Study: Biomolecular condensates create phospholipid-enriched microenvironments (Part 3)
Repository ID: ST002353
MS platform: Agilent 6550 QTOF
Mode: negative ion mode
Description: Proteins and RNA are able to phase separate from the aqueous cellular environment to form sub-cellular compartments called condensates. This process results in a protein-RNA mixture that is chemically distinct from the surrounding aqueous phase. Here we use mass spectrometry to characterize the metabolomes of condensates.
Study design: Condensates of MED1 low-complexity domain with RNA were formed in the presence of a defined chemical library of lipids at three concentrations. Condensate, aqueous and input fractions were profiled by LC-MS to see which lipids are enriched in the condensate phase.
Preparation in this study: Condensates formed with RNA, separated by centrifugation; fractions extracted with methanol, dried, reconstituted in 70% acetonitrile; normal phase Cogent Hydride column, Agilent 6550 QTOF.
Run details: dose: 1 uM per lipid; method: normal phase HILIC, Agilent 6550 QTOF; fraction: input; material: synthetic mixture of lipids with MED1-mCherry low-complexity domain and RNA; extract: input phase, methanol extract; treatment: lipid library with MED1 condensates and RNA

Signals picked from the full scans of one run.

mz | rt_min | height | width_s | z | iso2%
344.998 | 0.59 | 1.6e6 | 4 | 1 | 17
116.929 | 0.59 | 8.3e5 | 14 | - | -
267.015 | 0.59 | 7.4e5 | 6 | - | -
342.000 | 0.59 | 7.2e5 | 5 | - | -
253.001 | 0.59 | 6.4e5 | 6 | - | -
162.020 | 0.59 | 5.2e5 | 5 | 1 | -
340.001 | 0.59 | 4.4e5 | 7 | 1 | -
249.999 | 0.59 | 2.8e5 | 4 | - | -
225.004 | 0.59 | 2.3e5 | 6 | - | -
241.000 | 0.59 | 1.4e5 | 5 | - | -
223.024 | 0.59 | 1.3e5 | 6 | - | -
117.929 | 0.59 | 9.6e4 | 14 | - | -
125.996 | 0.59 | 9.1e4 | 4 | - | -
359.991 | 0.59 | 8.5e4 | 4 | - | -
234.005 | 0.61 | 8.5e6 | 6 | 1 | 2
326.031 | 0.61 | 7.4e6 | 7 | 1 | 3
190.015 | 0.61 | 2.8e6 | 5 | 1 | -
252.015 | 0.61 | 1.4e6 | 5 | - | -
59.014 | 0.61 | 8.4e5 | 18 | - | -
282.041 | 0.61 | 8.0e5 | 6 | 1 | -
285.989 | 0.61 | 5.8e5 | 9 | 1 | -
417.072 | 0.61 | 5.7e5 | 11 | 1 | -
418.032 | 0.61 | 5.2e5 | 5 | 1 | -
358.056 | 0.61 | 5.0e5 | 8 | 1 | -
316.044 | 0.61 | 4.6e5 | 9 | - | -
360.035 | 0.61 | 3.7e5 | 6 | - | -
266.030 | 0.61 | 3.3e5 | 7 | - | -
264.015 | 0.61 | 3.3e5 | 5 | - | -
358.020 | 0.61 | 2.7e5 | 7 | - | -
374.016 | 0.61 | 2.3e5 | 6 | 1 | -
146.025 | 0.61 | 2.3e5 | 6 | - | -
304.010 | 0.61 | 2.3e5 | 5 | 1 | -
268.013 | 0.61 | 2.3e5 | 5 | - | -
376.030 | 0.61 | 1.9e5 | 6 | - | -
208.025 | 0.61 | 1.5e5 | 6 | - | -
607.134 | 0.61 | 1.3e5 | 14 | 1 | -
650.099 | 0.61 | 1.3e5 | 6 | - | -
164.035 | 0.61 | 1.2e5 | 5 | - | -
300.051 | 0.61 | 1.2e5 | 11 | - | -
248.020 | 0.61 | 1.2e5 | 14 | - | -
356.039 | 0.61 | 1.2e5 | 10 | - | -
388.031 | 0.61 | 1.1e5 | 7 | - | -
165.020 | 0.61 | 1.1e5 | 14 | - | -
224.021 | 0.61 | 1.1e5 | 6 | - | -
636.088 | 0.61 | 1.0e5 | 15 | 1 | -
190.998 | 0.61 | 9.3e4 | 7 | - | -
206.011 | 0.61 | 9.2e4 | 15 | - | -
254.045 | 0.61 | 9.2e4 | 7 | - | -
390.044 | 0.61 | 8.9e4 | 7 | - | -
349.000 | 0.61 | 8.6e4 | 5 | - | -
209.011 | 0.61 | 8.3e4 | 7 | - | -
220.025 | 0.61 | 8.1e4 | 7 | - | -
658.065 | 0.61 | 7.7e4 | 15 | 1 | -
239.020 | 0.61 | 7.6e4 | 7 | - | -
364.030 | 0.61 | 7.2e4 | 7 | - | -
386.087 | 0.61 | 7.1e4 | 11 | - | -
173.000 | 0.61 | 6.9e4 | 15 | - | -
158.939 | 0.61 | 6.9e4 | 15 | - | -
140.983 | 0.61 | 6.5e4 | 7 | - | -
260.020 | 0.61 | 6.2e4 | 5 | - | -
314.029 | 0.61 | 6.2e4 | 12 | - | -
222.040 | 0.61 | 6.1e4 | 6 | - | -
140.003 | 0.61 | 6.0e4 | 15 | - | -
256.061 | 0.61 | 5.9e4 | 5 | - | -
390.012 | 0.61 | 5.4e4 | 5 | - | -
219.488 | 0.61 | 5.2e4 | 4 | - | -
324.032 | 0.61 | 5.1e4 | 5 | - | -
375.045 | 0.61 | 5.0e4 | 5 | - | -
332.039 | 0.61 | 5.0e4 | 9 | - | -
284.001 | 0.61 | 4.9e4 | 10 | - | -
378.015 | 0.61 | 4.8e4 | 5 | - | -
356.008 | 0.61 | 4.7e4 | 8 | - | -
350.016 | 0.61 | 4.6e4 | 7 | - | -
204.030 | 0.61 | 4.5e4 | 4 | - | -
325.040 | 0.61 | 4.5e4 | 15 | - | -
233.020 | 0.61 | 4.5e4 | 5 | - | -
318.028 | 0.61 | 4.5e4 | 4 | - | -
334.024 | 0.61 | 4.4e4 | 4 | - | -
641.087 | 0.61 | 4.3e4 | 15 | - | -
197.011 | 0.61 | 4.2e4 | 4 | - | -
416.038 | 0.61 | 4.1e4 | 4 | - | -
240.016 | 0.61 | 4.1e4 | 4 | - | -
433.062 | 0.61 | 4.1e4 | 8 | - | -
294.060 | 0.61 | 4.0e4 | 5 | - | -
578.079 | 0.63 | 1.6e5 | 11 | 1 | -
155.002 | 0.63 | 1.2e5 | 17 | - | -
298.035 | 0.63 | 1.1e5 | 16 | - | -
639.092 | 0.63 | 9.8e4 | 17 | - | -
449.097 | 0.63 | 5.9e4 | 13 | - | -
329.034 | 0.63 | 4.9e4 | 15 | - | -
454.002 | 0.63 | 4.0e4 | 6 | - | -
139.004 | 0.64 | 3.7e5 | 16 | - | -
313.065 | 0.64 | 2.8e5 | 16 | 1 | -
343.000 | 0.64 | 1.1e5 | 12 | - | -
340.045 | 0.64 | 1.0e5 | 15 | - | -
115.921 | 0.64 | 7.0e4 | 15 | - | -
241.217 | 0.64 | 5.8e4 | 15 | - | -
389.015 | 0.64 | 5.4e4 | 15 | - | -
374.049 | 0.64 | 4.6e4 | 8 | - | -
248.974 | 0.66 | 1.9e6 | 17 | 1 | -
305.099 | 0.66 | 4.1e5 | 16 | 1 | -
233.155 | 0.66 | 1.5e5 | 16 | - | -
292.945 | 0.66 | 1.0e5 | 15 | - | -
239.129 | 0.66 | 1.0e5 | 16 | - | -
269.248 | 0.66 | 8.2e4 | 16 | - | -
256.236 | 0.66 | 6.8e4 | 16 | - | -
130.945 | 0.66 | 5.0e4 | 15 | - | -
277.180 | 0.66 | 4.3e4 | 14 | - | -
199.170 | 0.66 | 4.0e4 | 15 | - | -
232.925 | 0.68 | 5.4e5 | 16 | 1 | 13
283.264 | 0.68 | 4.0e5 | 17 | 1 | -
172.958 | 0.68 | 2.1e5 | 17 | - | -
194.906 | 0.68 | 1.6e5 | 15 | - | -
94.995 | 0.68 | 1.0e5 | 17 | - | -
292.891 | 0.68 | 9.6e4 | 16 | - | -
72.993 | 0.68 | 4.5e4 | 15 | - | -
391.008 | 0.69 | 7.2e5 | 16 | 1 | 8
123.044 | 0.69 | 4.3e5 | 16 | - | -
335.046 | 0.69 | 1.0e5 | 15 | - | -
170.082 | 0.69 | 9.8e4 | 15 | - | -
88.004 | 0.69 | 5.7e4 | 16 | - | -
130.993 | 0.69 | 4.7e4 | 16 | - | -
215.067 | 0.69 | 4.6e4 | 15 | - | -
919.226 | 0.69 | 4.0e4 | 12 | - | -
171.139 | 0.69 | 4.0e4 | 14 | - | -
144.993 | 0.71 | 1.5e5 | 17 | - | -
310.901 | 0.71 | 7.2e4 | 16 | - | -
194.989 | 0.71 | 5.2e4 | 16 | - | -
255.233 | 0.73 | 3.6e5 | 16 | - | -
369.060 | 0.73 | 1.7e5 | 14 | 1 | -
379.251 | 0.73 | 1.1e5 | 15 | 1 | -
227.201 | 0.73 | 1.1e5 | 17 | - | -
162.983 | 0.73 | 9.7e4 | 17 | - | -
290.099 | 0.73 | 6.1e4 | 15 | - | -
118.993 | 0.73 | 5.7e4 | 16 | - | -
188.983 | 0.73 | 5.2e4 | 16 | - | -
138.020 | 0.73 | 5.0e4 | 16 | - | -
223.134 | 0.73 | 4.8e4 | 15 | - | -
292.087 | 0.74 | 6.7e6 | 16 | 1 | 2
145.038 | 0.74 | 3.1e6 | 16 | - | -
605.155 | 0.74 | 4.8e5 | 16 | 1 | -
247.093 | 0.74 | 1.5e5 | 16 | - | -
273.072 | 0.74 | 1.2e5 | 16 | - | -
473.033 | 0.74 | 5.6e4 | 14 | - | -
100.004 | 0.74 | 4.4e4 | 14 | - | -
145.540 | 0.76 | 3.1e5 | 16 | - | -
158.106 | 0.76 | 7.1e4 | 15 | - | -
241.108 | 0.76 | 5.2e4 | 14 | - | -
157.123 | 0.76 | 4.5e4 | 15 | - | -
291.087 | 0.78 | 2.5e7 | 18 | - | -
351.049 | 0.78 | 1.9e5 | 15 | - | -
143.082 | 0.78 | 4.7e4 | 13 | - | -
352.217 | 0.78 | 4.3e4 | 15 | - | -
187.072 | 0.79 | 6.9e4 | 15 | - | -
123.545 | 0.79 | 5.4e4 | 15 | - | -
138.986 | 0.79 | 5.1e4 | 15 | - | -
421.226 | 0.86 | 1.9e5 | 9 | 1 | -
351.220 | 0.86 | 1.5e5 | 19 | - | -
591.033 | 0.86 | 8.3e4 | 8 | - | -
465.304 | 0.86 | 7.3e4 | 4 | - | -
98.949 | 0.86 | 5.5e4 | 7 | - | -
300.941 | 0.88 | 3.8e6 | 12 | 1 | 1
265.149 | 0.88 | 3.5e6 | 9 | 1 | 4
339.200 | 0.88 | 3.1e6 | 17 | 1 | 5
293.179 | 0.88 | 4.6e5 | 8 | 1 | -
279.164 | 0.88 | 4.4e5 | 9 | 1 | -
323.189 | 0.88 | 2.3e5 | 9 | - | -
309.173 | 0.88 | 2.3e5 | 14 | - | -
417.210 | 0.88 | 2.1e5 | 15 | 1 | -
307.195 | 0.88 | 2.0e5 | 8 | - | -
337.204 | 0.88 | 1.4e5 | 8 | - | -
353.209 | 0.88 | 1.1e5 | 14 | - | -
294.952 | 0.88 | 9.4e4 | 11 | - | -
395.248 | 0.88 | 8.8e4 | 6 | - | -
367.219 | 0.88 | 8.3e4 | 10 | - | -
381.235 | 0.88 | 7.6e4 | 9 | - | -
321.210 | 0.88 | 5.3e4 | 4 | - | -
314.938 | 0.88 | 4.9e4 | 9 | - | -
260.947 | 0.88 | 4.7e4 | 12 | - | -
325.185 | 0.89 | 4.9e6 | 19 | 1 | 5
299.947 | 0.89 | 4.4e6 | 12 | - | -
617.275 | 0.89 | 1.8e6 | 18 | 1 | 10
603.260 | 0.89 | 1.6e6 | 19 | 1 | 10
557.239 | 0.89 | 1.1e6 | 12 | 1 | 9
631.291 | 0.89 | 1.1e6 | 16 | 1 | 10
280.953 | 0.89 | 1.0e6 | 14 | 1 | 5
589.243 | 0.89 | 3.9e5 | 19 | 1 | 10
571.253 | 0.89 | 1.6e5 | 12 | 1 | -
585.269 | 0.89 | 1.4e5 | 12 | 1 | -
601.263 | 0.89 | 7.2e4 | 14 | - | -
599.283 | 0.89 | 6.5e4 | 13 | - | -
645.304 | 0.89 | 4.2e4 | 19 | - | -
598.892 | 0.91 | 1.2e5 | 7 | - | -
421.942 | 0.91 | 9.0e4 | 14 | - | -
709.300 | 0.91 | 8.8e4 | 17 | 1 | -
615.278 | 0.91 | 7.1e4 | 14 | - | -
713.316 | 0.91 | 4.3e4 | 7 | - | -
629.292 | 0.91 | 4.3e4 | 14 | - | -
435.958 | 0.92 | 1.2e6 | 14 | 1 | 9
615.920 | 0.92 | 9.2e5 | 8 | 1 | 11
